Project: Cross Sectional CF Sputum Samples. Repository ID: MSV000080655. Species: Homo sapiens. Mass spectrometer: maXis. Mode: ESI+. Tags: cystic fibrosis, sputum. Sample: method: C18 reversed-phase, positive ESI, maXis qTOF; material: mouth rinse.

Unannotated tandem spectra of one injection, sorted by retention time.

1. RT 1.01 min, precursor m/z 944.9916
293.9107 (235), 337.1336 (276), 430.7080 (188), 443.9815 (229), 526.1327 (194), 568.8328 (212), 604.6097 (259), 631.1478 (182), 671.5678 (212), 672.5161 (170), 679.4935 (206), 688.5658 (170), 698.5492 (259), 739.4391 (194), 752.4094 (229), 778.4276 (247), 780.0701 (206), 780.4366 (206), 798.5389 (353), 806.3210 (311), 932.2312 (147), 942.8098 (212), 944.9862 (999)

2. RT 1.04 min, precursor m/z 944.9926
125.0327 (369), 142.8979 (292), 209.1203 (500), 266.7888 (300), 293.1752 (292), 308.9574 (300), 359.2913 (330), 386.7102 (223), 406.8758 (423), 418.8597 (484), 424.6814 (238), 474.7126 (346), 478.6665 (308), 523.9284 (261), 544.5994 (507), 605.8912 (238), 642.5305 (246), 650.8108 (330), 656.5182 (292), 754.5215 (338), 766.8519 (200), 774.5172 (254), 831.4813 (177), 849.9427 (200), 890.2946 (215), 926.4382 (200), 935.1838 (292), 944.9933 (999)

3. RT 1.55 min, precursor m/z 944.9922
349.3048 (224), 425.1485 (218), 513.8892 (155), 554.6378 (201), 600.5548 (310), 606.5601 (321), 618.4873 (166), 636.2573 (247), 638.7368 (224), 672.1710 (207), 691.1035 (207), 693.5619 (224), 729.2046 (253), 733.9091 (224), 771.6651 (189), 784.6354 (178), 808.7278 (241), 833.8503 (144), 836.9185 (207), 837.4994 (195), 849.1489 (166), 852.0303 (178), 874.9691 (144), 925.7667 (161), 943.2131 (270), 944.9869 (999)

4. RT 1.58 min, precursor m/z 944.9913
138.0586 (442), 147.0143 (244), 153.0476 (214), 175.0330 (252), 225.1135 (435), 250.9963 (427), 254.8215 (297), 450.7130 (206), 466.9098 (519), 604.5659 (198), 638.9427 (236), 706.6587 (313), 719.7234 (221), 722.6381 (343), 745.0447 (450), 794.7407 (221), 798.0449 (221), 846.6771 (381), 923.9228 (320), 931.8552 (214), 944.9918 (999)

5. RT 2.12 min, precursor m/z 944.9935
158.0182 (680), 277.9724 (800), 328.7694 (493), 365.1631 (826), 516.9039 (626), 541.0980 (307), 542.7038 (493), 561.8521 (653), 598.9338 (413), 623.6594 (640), 644.0936 (680), 667.8334 (346), 701.7213 (360), 702.0637 (373), 710.9245 (480), 735.3748 (812), 765.0309 (760), 807.7559 (426), 944.9896 (999)

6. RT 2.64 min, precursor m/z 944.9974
122.1268 (681), 194.0763 (488), 321.2544 (522), 337.1154 (476), 356.0243 (420), 371.0594 (409), 409.0439 (556), 449.3467 (409), 512.7318 (284), 536.3271 (261), 546.7354 (363), 552.0938 (999), 604.1163 (783), 604.1896 (284), 618.0622 (454), 687.1896 (704), 722.1733 (579), 729.5267 (545), 776.0005 (579), 778.9714 (374), 781.6035 (374), 781.8703 (306), 828.8523 (374), 855.7828 (261), 865.9839 (602), 881.3607 (318), 892.1580 (431), 906.8182 (409), 931.3699 (692), 934.3510 (306)

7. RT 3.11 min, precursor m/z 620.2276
86.0974 (549), 106.0671 (485), 131.1199 (385), 148.0611 (407), 160.0456 (392), 182.0673 (378), 217.0886 (507), 228.1344 (485), 229.1429 (485), 240.0884 (385), 241.0751 (492), 244.0954 (428), 253.1330 (435), 258.1164 (471), 277.1201 (400), 294.1543 (521), 301.8325 (514), 312.1529 (635), 394.0812 (442), 411.7703 (385), 434.1681 (542), 438.1869 (450), 440.6747 (492), 441.1839 (450), 444.2121 (457), 455.1824 (371), 458.2096 (442), 513.1954 (492), 540.0008 (999), 542.2453 (450), 553.7167 (392), 559.2343 (392), 563.7316 (385), 571.2346 (464), 572.2946 (414), 590.1605 (392)

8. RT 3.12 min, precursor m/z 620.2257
148.0598 (460), 169.0958 (424), 197.1233 (575), 227.0742 (416), 305.1465 (513), 312.1529 (495), 313.1609 (433), 323.1812 (442), 336.0432 (539), 337.1008 (451), 339.3455 (433), 340.1490 (734), 345.1435 (442), 349.0781 (424), 359.1089 (504), 361.1134 (416), 384.6761 (469), 395.0774 (460), 409.1813 (530), 414.1940 (645), 432.1821 (416), 433.2200 (416), 433.6835 (442), 437.1762 (451), 440.7037 (460), 455.1762 (999), 507.5190 (469), 513.2269 (477), 521.7328 (424), 533.2148 (469), 534.8870 (416), 558.1778 (521), 560.2495 (442), 566.2046 (442), 617.2469 (495), 620.2236 (548)

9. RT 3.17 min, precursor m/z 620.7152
84.0459 (456), 86.0959 (637), 241.0750 (402), 258.1054 (436), 259.0913 (362), 294.1446 (402), 312.1619 (469), 327.1133 (369), 328.1049 (603), 342.0901 (389), 345.1440 (999), 360.1168 (422), 362.8001 (436), 371.1664 (449), 391.1911 (429), 409.1746 (965), 412.1815 (543), 427.1848 (396), 432.1820 (590), 433.6710 (476), 439.1443 (355), 441.1963 (396), 443.1233 (396), 445.2096 (369), 455.1736 (771), 456.1846 (711), 479.8630 (355), 485.1378 (422), 488.5326 (375), 489.1040 (429), 540.0018 (483), 542.2020 (510), 543.2119 (503), 549.8166 (375), 568.1266 (355), 572.2135 (375)

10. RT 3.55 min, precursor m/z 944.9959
126.0594 (262), 168.0376 (262), 176.0680 (303), 216.0939 (297), 224.1451 (285), 241.0719 (279), 293.8902 (220), 314.1643 (256), 326.1649 (238), 458.2690 (256), 472.8950 (226), 489.2711 (268), 547.7164 (256), 566.2708 (226), 631.0229 (202), 631.2927 (333), 644.1537 (226), 659.9860 (232), 702.8535 (250), 708.9961 (238), 758.0691 (214), 759.7338 (220), 771.7476 (232), 791.9352 (369), 813.5738 (214), 833.4252 (268), 842.4019 (208), 850.2321 (279), 893.2148 (309), 900.5134 (226), 905.2382 (345), 912.6578 (244), 929.1262 (202), 933.5244 (256), 942.4314 (268), 944.9925 (999)

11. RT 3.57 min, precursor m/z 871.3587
127.0859 (193), 128.0829 (159), 135.0088 (140), 155.0807 (125), 186.1282 (135), 195.0994 (130), 228.1298 (173), 264.1328 (123), 312.1323 (116), 372.0899 (142), 372.1168 (176), 382.0255 (118), 394.0818 (327), 459.7723 (156), 470.2358 (164), 471.2278 (130), 477.7533 (125), 483.9650 (120), 485.7246 (154), 506.2388 (123), 546.2983 (185), 578.1729 (128), 590.8558 (113), 608.0458 (120), 652.0331 (118), 658.8425 (118), 666.1541 (173), 682.0971 (132), 693.1061 (118), 695.2535 (147), 776.1219 (116), 794.0455 (120), 799.4097 (140), 829.9798 (132), 831.0280 (118), 871.3605 (999)

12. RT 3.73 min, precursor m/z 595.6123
84.0848 (130), 268.0922 (198), 286.8380 (131), 398.2548 (245), 436.2759 (131), 441.2672 (128), 451.2870 (242), 459.7809 (164), 469.9142 (213), 481.2748 (208), 484.2757 (128), 501.2998 (141), 503.3493 (136), 516.6188 (196), 518.9385 (135), 521.2988 (159), 524.2786 (222), 524.6172 (510), 524.9554 (252), 525.2904 (278), 530.2957 (999), 530.6241 (957), 530.9630 (339), 531.3001 (264), 531.6398 (245), 532.8248 (165), 536.2950 (198), 536.9514 (130), 549.7863 (194), 556.9573 (130), 557.6050 (237), 562.9648 (225), 563.2908 (375), 563.6296 (157), 584.0912 (136), 588.8427 (131)

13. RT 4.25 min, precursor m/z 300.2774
92.0465 (139), 98.9870 (148), 103.0506 (158), 123.1217 (146), 135.0809 (229), 136.0850 (189), 138.0399 (158), 140.1421 (999), 141.1458 (170), 151.1134 (139), 171.1261 (323), 192.1287 (179), 195.9806 (144), 209.1202 (125), 209.1504 (749), 210.1498 (127), 235.1665 (596), 235.2113 (125), 236.1645 (273), 237.9524 (148), 241.1799 (132), 261.1773 (346), 263.1096 (153), 263.7296 (619), 264.2362 (191), 275.1910 (431)

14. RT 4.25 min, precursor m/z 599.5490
87.0656 (133), 91.9359 (120), 98.9197 (130), 134.0911 (137), 140.1415 (345), 141.1471 (95), 164.8676 (101), 168.0401 (114), 184.9044 (105), 204.0574 (120), 214.9120 (118), 218.1149 (128), 244.9547 (114), 252.1312 (93), 267.1881 (124), 303.1209 (162), 307.1917 (156), 318.1335 (133), 322.0742 (109), 323.1204 (111), 351.9176 (137), 354.2522 (103), 360.9547 (122), 384.9529 (93), 396.2596 (95), 408.8593 (105), 412.7589 (97), 460.4149 (95), 461.4106 (114), 468.1174 (120), 486.2462 (95), 487.4122 (151), 487.4195 (101), 488.4236 (95), 502.7651 (111), 599.5471 (999)

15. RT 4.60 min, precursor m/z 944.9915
80.9485 (238), 108.0417 (243), 148.0311 (304), 165.0635 (345), 167.0806 (299), 168.0687 (274), 169.0623 (370), 204.0860 (304), 233.1263 (299), 235.1734 (279), 267.0845 (253), 307.0667 (208), 340.7975 (243), 366.1440 (218), 375.1490 (213), 406.8801 (213), 410.9401 (233), 433.2453 (324), 494.2353 (223), 545.0128 (274), 553.2860 (304), 572.8754 (253), 584.2072 (238), 622.2905 (330), 622.3649 (248), 662.8447 (208), 668.5687 (218), 675.1382 (243), 675.8409 (213), 711.0522 (279), 780.7653 (208), 869.7502 (284), 874.3820 (213), 929.6365 (223), 943.1895 (233), 944.9876 (999)

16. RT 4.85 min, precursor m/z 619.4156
87.0452 (679), 102.0683 (999), 124.0389 (592), 169.0261 (493), 191.1080 (617), 244.9892 (752), 273.1086 (579), 293.2025 (592), 316.7879 (518), 324.7700 (530), 337.0645 (542), 337.1042 (542), 362.7133 (567), 393.8104 (752), 418.2620 (715), 419.8775 (530), 431.0879 (752), 443.7724 (728), 456.5304 (740), 469.7062 (542), 470.9564 (666), 472.9386 (592), 486.7025 (493), 489.0076 (518), 508.0568 (530), 512.7274 (666), 519.1300 (604), 540.0027 (740), 545.9457 (654), 554.0435 (641), 562.1584 (555), 581.2461 (592), 583.0303 (530), 604.5514 (567), 608.9485 (641), 616.3389 (579)

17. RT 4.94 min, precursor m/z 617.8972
102.0682 (830), 132.9861 (661), 134.0864 (802), 153.0746 (520), 157.0450 (788), 160.0461 (633), 175.0355 (971), 222.7425 (619), 240.9113 (647), 278.8976 (802), 285.0395 (549), 298.9073 (999), 299.0998 (830), 308.7685 (732), 314.7776 (535), 345.1743 (689), 358.9670 (633), 363.0688 (520), 391.1870 (605), 394.6585 (732), 405.9657 (774), 432.8889 (676), 446.9981 (689), 452.8337 (605), 455.9143 (703), 455.9440 (549), 475.1844 (535), 476.9410 (563), 484.9319 (830), 499.9119 (647), 506.8248 (689), 527.2913 (577), 534.9742 (746), 536.8425 (563), 545.0491 (535), 576.9688 (577)

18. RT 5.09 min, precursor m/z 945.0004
119.9963 (538), 138.0491 (564), 141.0597 (679), 145.1785 (564), 151.0107 (717), 160.0360 (551), 204.0913 (551), 225.0447 (705), 230.1247 (795), 283.1463 (999), 293.1715 (525), 301.0660 (602), 319.9763 (615), 328.1854 (653), 333.8746 (730), 351.1459 (513), 361.1660 (679), 369.1583 (577), 403.9974 (692), 415.0478 (653), 462.9104 (513), 551.7617 (743), 563.2423 (615), 626.8669 (884), 634.3928 (807), 656.9251 (551), 666.9545 (538), 708.3395 (538), 722.7070 (513), 726.9135 (551), 776.1437 (500), 819.1509 (717), 830.8501 (564), 830.8902 (615), 837.3311 (513), 924.5021 (577)

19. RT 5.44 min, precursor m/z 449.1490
83.0481 (173), 91.0556 (99), 98.9178 (79), 118.0749 (96), 130.8855 (117), 147.1156 (120), 149.0605 (91), 151.0220 (105), 163.0139 (159), 169.0803 (93), 175.0135 (130), 181.0259 (137), 187.0173 (111), 194.0126 (72), 227.0500 (111), 233.1200 (82), 233.9542 (75), 243.0793 (99), 245.1167 (86), 251.0877 (94), 258.9507 (106), 261.9956 (81), 262.9969 (81), 301.1146 (75), 323.0205 (96), 336.7725 (91), 337.0254 (999), 337.1009 (72), 338.0226 (158), 339.0124 (81), 355.0310 (89), 393.0895 (284), 393.1517 (94), 394.0843 (123), 403.2071 (82), 447.2506 (77)

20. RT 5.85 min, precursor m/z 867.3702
158.0181 (41), 199.9747 (41), 215.1394 (54), 226.1226 (43), 254.8214 (46), 255.0563 (42), 301.1731 (48), 354.2073 (41), 396.0025 (39), 420.4110 (34), 421.2756 (34), 427.2741 (36), 437.1954 (128), 438.1909 (61), 452.9100 (36), 453.1043 (55), 453.1647 (999), 453.8158 (41), 454.1038 (40), 454.1707 (565), 455.1706 (220), 456.1586 (35), 457.1547 (45), 496.1678 (44), 496.2121 (41), 509.2221 (35), 542.0923 (50), 588.5870 (36), 596.6491 (45), 608.8108 (37), 619.8969 (34), 636.3574 (41), 717.1337 (37), 751.9733 (50), 793.1553 (45), 800.8381 (47)

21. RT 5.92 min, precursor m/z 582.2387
80.9484 (125), 107.0850 (140), 120.0836 (106), 120.1271 (113), 132.9999 (61), 159.0042 (97), 200.0282 (127), 210.1767 (116), 219.0613 (92), 253.2215 (62), 280.9898 (66), 287.0097 (66), 295.0433 (88), 303.1243 (212), 314.9224 (106), 316.0028 (116), 324.9276 (120), 326.8906 (97), 335.2166 (75), 337.3418 (71), 342.7707 (64), 346.1946 (80), 349.1227 (83), 354.9711 (64), 365.1478 (94), 366.0486 (75), 390.9200 (66), 409.1846 (106), 412.6622 (73), 428.7919 (73), 435.2623 (94), 436.9561 (71), 437.1912 (999), 438.2014 (397), 524.6702 (62), 548.9781 (71)

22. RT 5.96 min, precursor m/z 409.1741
109.1001 (109), 129.0657 (138), 191.0173 (85), 200.0395 (146), 205.1380 (106), 217.1297 (117), 230.9822 (144), 244.9051 (135), 247.0188 (157), 261.9181 (112), 275.0964 (88), 296.8901 (173), 304.8655 (181), 318.1940 (90), 323.0455 (98), 328.1102 (98), 383.0211 (114), 409.1744 (999)

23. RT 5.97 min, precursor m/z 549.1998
117.0941 (56), 127.0154 (133), 148.1663 (55), 162.0490 (63), 166.0926 (60), 177.1063 (53), 189.0392 (62), 196.8639 (58), 213.0830 (68), 219.0354 (79), 220.0039 (68), 220.0393 (56), 227.0586 (152), 239.0054 (53), 249.0504 (170), 265.0707 (63), 267.0876 (82), 269.0665 (57), 286.9694 (56), 303.1221 (55), 323.1357 (82), 331.1271 (95), 337.0608 (68), 338.1086 (68), 343.1316 (61), 362.8987 (58), 374.9216 (64), 393.1794 (55), 403.2111 (65), 409.1698 (86), 423.1923 (73), 437.1962 (67), 511.0992 (59), 517.1978 (53), 534.3081 (64), 549.1979 (999)

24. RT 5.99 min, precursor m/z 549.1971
91.0556 (66), 113.0596 (75), 118.9231 (67), 119.0876 (148), 127.0164 (115), 132.1074 (69), 138.9078 (70), 152.8240 (96), 159.0995 (58), 165.1129 (58), 178.9975 (75), 179.0507 (71), 190.8524 (59), 198.9473 (65), 200.9683 (65), 219.0430 (63), 227.0685 (96), 245.0855 (125), 293.9517 (74), 324.1326 (62), 325.1354 (60), 332.1663 (62), 338.0980 (58), 366.9962 (74), 393.1723 (108), 409.1668 (72), 423.1952 (87), 423.2263 (82), 425.2550 (66), 433.0174 (74), 437.1939 (155), 438.1862 (60), 440.1991 (71), 489.1761 (71), 511.1198 (70), 549.1972 (999)

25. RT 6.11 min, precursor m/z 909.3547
101.0586 (67), 119.0815 (72), 171.1104 (71), 196.0309 (82), 217.0887 (62), 251.0972 (84), 275.1097 (83), 280.1342 (72), 300.2728 (72), 302.8557 (57), 303.0703 (65), 309.2476 (55), 311.2568 (186), 312.2600 (62), 357.6654 (96), 408.1078 (103), 436.1878 (70), 437.1085 (91), 437.1927 (999), 438.1961 (545), 439.1941 (96), 471.1630 (63), 491.1275 (134), 491.1736 (55), 495.1470 (158), 496.1497 (102), 496.9612 (63), 497.1583 (58), 506.7359 (66), 560.8725 (65), 590.1511 (58), 600.3553 (63), 601.3981 (62), 694.3215 (61), 803.1074 (57), 865.0135 (68)

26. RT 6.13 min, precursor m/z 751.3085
86.0945 (32), 136.0711 (57), 167.1060 (38), 175.1092 (45), 189.0851 (58), 232.1073 (50), 233.1715 (32), 240.1315 (50), 244.8055 (32), 251.7810 (48), 283.1699 (43), 337.1023 (316), 337.2321 (66), 338.1061 (65), 338.2477 (46), 339.1697 (82), 340.1552 (38), 340.2689 (45), 386.8665 (60), 405.2052 (36), 415.8665 (40), 432.9221 (39), 437.1929 (999), 438.1989 (172), 439.1984 (92), 440.1989 (45), 460.7490 (46), 463.1972 (32), 471.8149 (41), 513.1412 (44), 526.9766 (35), 529.1327 (38), 630.9980 (36), 658.8120 (34), 670.2805 (36), 726.9675 (46)

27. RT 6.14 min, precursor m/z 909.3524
93.0678 (54), 120.0922 (42), 132.0799 (51), 159.0869 (39), 266.1624 (45), 292.1956 (39), 311.2617 (74), 313.2665 (42), 342.1489 (57), 343.9199 (41), 401.2255 (44), 415.2060 (39), 416.2030 (39), 426.6662 (62), 435.9426 (48), 437.1930 (999), 437.3335 (46), 438.1952 (159), 458.1073 (41), 492.0187 (61), 492.9054 (43), 495.1471 (233), 495.1901 (48), 496.1507 (97), 496.2343 (48), 497.1248 (66), 497.1549 (86), 498.3311 (45), 499.1654 (39), 509.1401 (44), 528.2003 (49), 721.3240 (57), 757.0514 (51), 824.3370 (42), 834.1428 (44), 867.3510 (43)

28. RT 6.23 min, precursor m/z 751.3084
90.9987 (60), 117.0962 (62), 134.9973 (59), 139.0437 (71), 140.1452 (60), 172.1129 (69), 195.0079 (71), 198.9388 (64), 217.1384 (59), 226.1586 (74), 242.2091 (65), 254.2157 (80), 258.2825 (76), 312.1628 (65), 320.9872 (85), 328.9496 (64), 336.2437 (62), 337.1035 (410), 337.9627 (80), 338.1086 (111), 353.3437 (76), 364.3770 (73), 373.2298 (62), 416.1950 (59), 436.7774 (64), 437.1918 (999), 438.1927 (152), 439.1948 (105), 448.2517 (69), 453.9261 (57), 455.8934 (57), 517.1717 (209), 517.2564 (84), 582.9869 (71), 607.0318 (64), 626.4125 (59)

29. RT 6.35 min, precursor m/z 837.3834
129.0996 (144), 133.0642 (130), 164.9290 (189), 237.1131 (128), 249.1125 (91), 250.1059 (88), 293.1990 (91), 337.0900 (100), 339.2944 (95), 350.0669 (119), 359.1368 (151), 365.1175 (130), 415.2143 (105), 419.1731 (93), 419.4580 (128), 420.2197 (112), 421.1575 (135), 421.2636 (102), 422.2456 (109), 422.2842 (102), 423.1766 (999), 423.3511 (105), 424.0016 (119), 424.1806 (203), 425.1824 (133), 425.2510 (102), 437.1909 (719), 438.1926 (270), 439.2487 (107), 499.2237 (109), 503.1845 (102), 531.2844 (98), 567.3217 (98), 657.2214 (105), 691.0410 (100), 695.1282 (93)

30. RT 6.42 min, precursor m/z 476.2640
79.0512 (53), 83.0511 (61), 105.0684 (53), 108.0912 (51), 112.9962 (47), 119.0861 (233), 133.0642 (116), 141.0718 (80), 147.0023 (61), 147.9825 (72), 160.1041 (65), 163.0148 (86), 165.0274 (127), 175.0131 (50), 177.0361 (91), 211.0508 (53), 213.1584 (54), 225.0867 (45), 227.0414 (60), 239.0470 (105), 244.9953 (52), 257.0604 (141), 263.2388 (54), 275.0091 (154), 293.0221 (99), 333.1960 (63), 337.2688 (46), 351.0390 (360), 352.0558 (45), 369.0556 (57), 407.1016 (999), 407.1503 (50), 407.1571 (117), 422.1208 (66), 463.1580 (223), 463.2488 (45)

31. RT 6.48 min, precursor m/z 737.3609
133.9690 (99), 151.1109 (69), 156.1594 (69), 172.1101 (71), 177.1193 (59), 197.0339 (82), 206.8553 (58), 258.9664 (58), 278.9142 (62), 279.8678 (76), 317.7825 (68), 321.1280 (213), 321.1673 (62), 321.1961 (67), 321.2541 (83), 322.1383 (59), 322.2061 (59), 322.2333 (88), 323.1573 (999), 323.2528 (59), 324.0894 (59), 324.1609 (367), 324.2862 (73), 325.2720 (62), 342.3510 (68), 359.0912 (65), 364.2857 (59), 386.1316 (72), 403.1070 (71), 437.1924 (164), 438.2083 (178), 462.1836 (76), 540.9587 (59), 620.9314 (73), 639.7112 (62), 677.2720 (63)

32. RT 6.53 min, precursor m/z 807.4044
114.8570 (74), 135.0111 (67), 173.0582 (51), 241.1152 (76), 244.0938 (89), 270.0978 (64), 270.9740 (84), 273.1808 (75), 306.7634 (66), 323.1455 (59), 333.2104 (59), 335.1765 (64), 353.2204 (77), 380.2172 (82), 391.1361 (60), 391.1862 (175), 391.2304 (54), 391.2453 (52), 391.3210 (57), 392.9034 (54), 393.2029 (166), 393.2857 (66), 394.2034 (64), 397.1783 (70), 437.1928 (999), 438.1945 (291), 454.2734 (69), 529.1145 (97), 546.6005 (72), 546.8887 (54), 562.1063 (52), 567.1038 (56), 623.1381 (60), 625.0152 (56), 647.3566 (52), 804.5836 (52)

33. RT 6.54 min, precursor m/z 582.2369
116.0124 (80), 119.0879 (128), 133.0871 (96), 151.0059 (134), 164.9366 (86), 166.0465 (140), 168.0376 (90), 169.0312 (84), 218.8642 (76), 229.1549 (102), 232.9561 (78), 254.9643 (104), 270.3232 (102), 288.1322 (112), 303.1225 (195), 319.0917 (108), 337.2687 (66), 339.1478 (70), 343.0872 (80), 343.1388 (144), 365.1477 (78), 376.8794 (122), 384.9608 (130), 387.9347 (88), 422.9624 (80), 425.8947 (94), 435.1692 (72), 437.1953 (999), 437.2635 (92), 438.1940 (375), 439.1965 (239), 440.9250 (80), 471.1028 (98), 471.1700 (72), 523.2914 (86), 580.3931 (102)

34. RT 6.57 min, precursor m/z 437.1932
84.0775 (31), 92.0579 (27), 120.0879 (36), 121.0876 (33), 135.0018 (41), 136.0826 (77), 137.0816 (23), 139.0858 (28), 145.9796 (31), 147.9992 (35), 168.0736 (35), 169.0388 (40), 170.2039 (23), 224.0260 (27), 229.0886 (33), 234.0952 (35), 238.1302 (40), 252.0933 (44), 252.8956 (27), 259.0955 (83), 260.1033 (31), 268.1312 (29), 270.9248 (33), 291.9509 (45), 294.7086 (28), 303.1205 (272), 303.1826 (28), 304.1202 (72), 359.0951 (27), 365.1817 (23), 388.4201 (27), 393.1120 (26), 419.1808 (30), 434.9137 (48), 435.1790 (23), 437.1933 (999)

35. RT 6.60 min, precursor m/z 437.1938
91.0385 (16), 91.0564 (29), 119.0489 (15), 120.0886 (25), 120.9849 (17), 131.0198 (17), 131.0675 (20), 177.0586 (13), 179.1465 (21), 194.0153 (13), 221.1582 (19), 229.0887 (17), 245.0918 (14), 251.1160 (17), 259.0873 (25), 260.0907 (18), 261.1033 (17), 261.7090 (14), 270.8727 (13), 289.1049 (18), 292.9914 (14), 294.1528 (19), 303.1210 (226), 304.1213 (35), 305.1347 (19), 307.2511 (17), 313.2806 (16), 335.1620 (18), 353.0972 (13), 364.4150 (14), 399.3643 (25), 410.0536 (17), 419.1730 (13), 420.1830 (14), 426.4077 (14), 437.1937 (999)

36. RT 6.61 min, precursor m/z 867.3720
119.0858 (77), 190.0212 (59), 204.0117 (51), 227.1722 (47), 254.7549 (60), 275.0931 (47), 303.1220 (51), 313.3792 (49), 337.0935 (67), 364.2063 (54), 376.9682 (58), 387.9543 (55), 408.2080 (57), 437.1931 (492), 437.3259 (58), 438.1985 (138), 439.1905 (63), 442.7594 (54), 450.3626 (51), 451.2019 (129), 453.1658 (999), 454.1730 (230), 455.1255 (63), 455.1760 (179), 455.2824 (63), 456.1693 (51), 460.2458 (51), 469.2494 (56), 490.8907 (67), 518.3420 (55), 540.1042 (52), 657.0633 (51), 720.1394 (47), 763.0966 (71), 824.0918 (52), 833.1558 (64)

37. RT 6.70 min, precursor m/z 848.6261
117.0898 (47), 184.0702 (58), 204.9302 (52), 223.0068 (49), 224.1363 (59), 321.1404 (63), 323.2599 (60), 329.1444 (47), 339.1662 (47), 339.2834 (59), 367.9146 (46), 381.1171 (46), 382.0335 (51), 435.1764 (81), 435.9760 (57), 437.1926 (999), 438.1970 (295), 439.1992 (65), 455.2188 (60), 479.8198 (52), 552.2714 (60), 561.1926 (50), 575.2659 (47), 615.0612 (62), 616.2450 (54), 687.5494 (59), 688.7070 (54), 730.1390 (49), 737.2168 (46), 778.1784 (61), 785.4988 (48), 790.8900 (59), 808.0026 (230), 809.0126 (53), 827.0449 (68), 848.6160 (50)

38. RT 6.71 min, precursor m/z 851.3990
104.1270 (108), 117.0939 (159), 117.9129 (89), 118.0943 (79), 135.0296 (66), 173.1236 (77), 175.1353 (71), 202.1564 (75), 312.1803 (78), 317.2124 (61), 321.1474 (75), 349.2601 (83), 367.0495 (91), 370.0146 (67), 435.8887 (63), 437.1263 (85), 437.1931 (999), 438.1942 (290), 439.1970 (85), 456.1438 (75), 481.2227 (75), 507.1295 (86), 520.2763 (77), 529.0093 (63), 575.2657 (75), 621.7246 (77), 621.8535 (61), 627.4030 (62), 681.4330 (69), 712.3454 (62), 736.4315 (67), 751.3848 (62), 790.1407 (67), 807.9999 (98), 809.0073 (74), 828.7377 (66)

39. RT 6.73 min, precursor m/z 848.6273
99.0800 (129), 117.0905 (165), 147.9389 (99), 173.1157 (145), 233.1735 (177), 234.1744 (145), 261.1722 (115), 305.1605 (99), 340.9403 (109), 365.2199 (113), 407.3088 (101), 409.0478 (101), 421.1859 (197), 421.2144 (139), 425.3000 (113), 435.2208 (195), 436.1819 (107), 436.2789 (127), 437.1953 (999), 438.1919 (266), 440.9097 (117), 466.3472 (105), 468.1949 (113), 479.2232 (115), 480.2159 (107), 502.2840 (105), 523.3960 (143), 524.2832 (145), 526.2924 (133), 587.9121 (119), 632.2121 (111), 704.0716 (139), 747.8416 (121), 756.3571 (97), 807.9993 (290), 808.9920 (119)

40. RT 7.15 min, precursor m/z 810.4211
119.0615 (94), 119.0849 (999), 120.0892 (110), 133.0620 (103), 147.0144 (88), 159.1184 (95), 174.0375 (94), 195.1437 (79), 200.1180 (94), 208.1238 (81), 217.1196 (91), 217.1734 (104), 218.1353 (100), 231.0574 (91), 247.1284 (83), 248.1364 (78), 263.1291 (373), 274.0980 (86), 309.2017 (88), 380.3952 (86), 394.3347 (88), 397.1988 (853), 397.2819 (103), 398.2021 (441), 398.2603 (94), 399.2137 (164), 414.2242 (133), 415.2483 (118), 419.1817 (265), 435.1541 (98), 457.1714 (89), 516.9305 (106), 530.6516 (82), 552.2549 (89), 678.0533 (91), 698.2546 (97)
